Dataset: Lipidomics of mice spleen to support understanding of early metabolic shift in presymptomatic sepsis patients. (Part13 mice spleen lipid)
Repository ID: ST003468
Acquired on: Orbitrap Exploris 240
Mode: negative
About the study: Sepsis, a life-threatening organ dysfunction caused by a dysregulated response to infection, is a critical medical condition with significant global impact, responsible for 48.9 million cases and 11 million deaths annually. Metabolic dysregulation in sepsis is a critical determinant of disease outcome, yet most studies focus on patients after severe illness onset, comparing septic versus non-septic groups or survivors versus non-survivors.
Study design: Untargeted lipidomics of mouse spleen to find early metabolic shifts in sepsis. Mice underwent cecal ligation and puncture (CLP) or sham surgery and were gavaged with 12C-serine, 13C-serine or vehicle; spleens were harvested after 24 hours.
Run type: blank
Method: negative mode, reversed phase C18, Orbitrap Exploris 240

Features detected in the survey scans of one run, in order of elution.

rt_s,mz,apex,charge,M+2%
758,1142.138,1.5e5,1,60
758,1162.053,2.8e5,1,61
758,1161.054,2.3e5,-,-
758,1106.138,1.3e5,1,52
758,1070.204,1.1e5,-,-
759,1150.025,2.1e5,1,-
759,1140.154,1.5e5,-,-
759,1057.102,1.2e5,-,-
760,1042.135,1.3e5,-,-
761,1141.138,1.7e5,-,-
762,210.950,3.2e5,-,-
764,1070.094,1.3e5,1,84
764,1062.063,3.2e5,1,57
764,1060.065,2.3e5,1,-
764,1052.174,1.4e5,1,-
764,1051.176,1.2e5,-,-
764,1051.039,1.2e5,-,-
765,1052.037,2.0e5,1,66
768,1116.065,1.2e5,-,-
769,1113.059,1.1e5,-,-
769,1114.061,1.3e5,-,-
770,1115.063,2.0e5,-,-
771,1085.166,3.6e5,1,13
771,201.802,1.1e5,-,-
771,1008.164,1.0e5,1,-
773,225.897,1.8e5,-,-
773,239.949,1.6e5,-,-
773,1024.177,1.4e5,-,-
774,218.817,1.3e5,-,-
774,313.968,1.0e5,-,-
775,220.814,1.4e5,-,-
775,219.892,1.7e5,-,-
778,263.889,1.5e5,-,-
781,297.869,1.1e5,-,-
783,1137.067,1.6e5,-,-
783,1057.224,1.1e5,-,-
784,1034.184,2.1e5,1,-
784,1127.172,1.8e5,1,72
784,1123.094,1.3e5,1,-
784,312.172,1.1e5,-,-
785,1110.118,1.1e6,1,92
785,1115.062,2.5e5,1,67
785,365.884,1.5e5,-,-
785,1125.172,1.3e5,1,-
785,352.854,1.2e5,-,-
785,489.829,1.1e5,-,-
785,1168.075,1.1e5,-,-
785,1053.167,1.1e5,-,-
785,1162.051,6.2e5,1,63
785,339.200,3.1e5,-,-
785,1055.091,2.1e5,1,98
785,297.153,2.1e5,-,-
785,1098.100,2.0e5,1,-
786,1152.022,1.1e6,1,74
786,1151.025,8.0e5,-,-
786,1150.023,6.6e5,-,-
786,325.184,5.6e5,-,-
786,1160.053,4.7e5,1,-
786,1088.153,4.6e5,1,76
786,1144.139,3.4e5,-,-
786,1024.178,3.1e5,-,-
786,1138.065,2.9e5,1,65
786,1128.034,2.7e5,1,80
786,1116.136,2.7e5,1,48
786,1037.196,2.5e5,1,-
786,1170.079,2.3e5,1,65
786,1066.134,2.3e5,1,-
786,1136.066,2.1e5,-,-
786,1126.035,1.5e5,1,-
786,305.936,1.4e5,-,-
786,1040.196,1.4e5,-,-
786,1125.095,1.2e5,-,-
786,1188.002,1.2e5,-,-
786,1101.164,1.1e5,-,-
786,1124.169,1.0e5,-,-
787,1242.075,3.1e5,1,58
787,806.103,1.8e5,-,-
787,1240.075,1.7e5,1,-
787,504.135,1.5e5,-,-
787,1304.039,1.3e5,-,-
787,1222.022,1.2e5,-,-
787,512.166,1.1e5,-,-
787,1063.070,1.1e5,1,-
788,1250.106,3.4e5,1,91
788,1232.195,3.4e5,1,43
788,1229.205,3.2e5,-,-
788,1179.206,2.9e5,1,51
788,261.892,2.2e5,-,-
788,299.866,1.2e5,-,-
789,928.079,4.6e5,1,-
789,493.241,2.4e5,1,-
789,299.002,1.9e5,-,-
789,494.106,1.5e5,-,-
789,1312.070,1.1e5,-,-
789,926.081,4.1e5,1,-
789,917.186,2.6e5,1,-
789,1155.186,2.2e5,1,-
789,1294.164,1.4e5,-,-
790,1238.144,5.7e5,-,-
790,1236.146,4.9e5,-,-
790,1290.171,2.4e5,-,-
790,685.171,2.3e5,-,-
790,1151.187,1.9e5,-,-
790,1193.155,6.9e5,1,-
790,684.173,3.1e5,-,-
791,203.074,1.2e6,-,-
791,1216.102,1.1e6,1,76
791,1185.123,6.0e5,1,-
791,879.210,5.4e5,-,-
791,1222.187,4.3e5,-,-
792,227.495,5.4e5,-,-
792,201.071,5.3e5,-,-
792,508.875,4.7e5,-,-
792,803.194,4.6e5,-,-
792,1235.143,3.8e5,-,-
792,953.122,1.0e6,1,85
792,935.111,9.3e5,1,85
792,1161.217,8.6e5,-,-
792,1174.231,7.0e5,-,-
792,981.117,6.4e5,1,76
792,877.212,6.3e5,-,-
792,1203.131,5.7e5,1,83
792,1212.156,5.6e5,-,-
792,1239.144,5.0e5,-,-
792,227.491,4.7e5,-,-
792,1215.105,4.6e5,-,-
793,1201.188,8.5e5,-,-
793,1143.153,7.5e5,-,-
793,807.102,3.9e5,-,-
793,1145.158,3.4e5,-,-
794,1199.189,1.1e6,-,-
794,1087.215,8.7e5,1,-
794,922.149,6.4e5,-,-
794,1062.139,1.0e6,1,74
794,1061.138,8.4e5,-,-
794,440.889,4.6e5,-,-
794,1037.195,4.4e5,-,-
794,1034.184,4.1e5,-,-
794,1223.184,4.1e5,-,-
795,491.359,2.6e5,-,-
795,993.202,2.2e5,-,-
796,1002.100,5.1e5,1,-
796,1010.128,3.1e5,1,-
796,1211.156,3.3e5,-,-
796,1199.118,1.4e5,-,-
797,1201.118,4.1e5,-,-
798,1161.218,9.9e5,-,-
798,1292.167,6.1e5,1,-
798,1222.186,4.0e5,-,-
798,1240.169,3.0e5,-,-
798,1172.083,2.8e5,-,-
798,1059.223,2.5e5,-,-
798,1301.043,1.3e5,-,-
798,1104.085,3.4e5,-,-
798,1132.134,1.8e5,-,-
798,210.950,1.6e5,-,-
799,1031.190,1.1e6,1,41
799,950.164,4.4e5,1,55
799,949.162,4.4e5,-,-
799,972.188,4.1e5,-,-
799,1090.060,3.3e5,-,-
799,1110.116,2.6e5,-,-
799,1041.201,2.6e5,-,-
799,1295.161,1.9e5,1,-
799,1057.224,1.7e5,1,-
799,1176.108,1.6e5,-,-
799,299.002,1.6e5,-,-
799,594.122,1.3e5,-,-
800,1084.181,3.2e5,-,-
800,1008.166,2.5e5,-,-
800,493.241,1.9e5,-,-
800,744.140,1.7e5,-,-
800,504.134,1.5e5,-,-
800,1175.099,1.2e5,-,-
800,1213.155,5.2e5,-,-
800,207.837,2.4e5,-,-
800,1043.183,2.2e5,-,-
800,205.840,2.1e5,-,-
800,261.892,1.9e5,-,-
800,1134.234,1.3e5,-,-
801,1312.070,2.8e5,1,-
801,1042.194,1.9e5,-,-
801,1147.093,1.4e5,-,-
801,1160.155,1.1e5,-,-
802,1233.196,7.5e5,-,-
802,1289.171,6.2e5,1,108
802,219.845,2.6e5,-,-
802,1146.100,1.2e5,-,-
802,1250.105,5.3e5,1,-
802,1133.135,1.7e5,-,-
802,221.842,1.6e5,-,-
802,239.949,1.4e5,-,-
802,229.921,1.4e5,-,-
802,341.048,1.4e5,-,-
803,817.157,1.8e5,-,-
803,1101.196,1.5e5,-,-
804,1232.198,1.0e6,-,-
804,1242.074,6.1e5,1,63
804,1092.154,5.6e5,1,70
804,1164.216,5.3e5,-,-
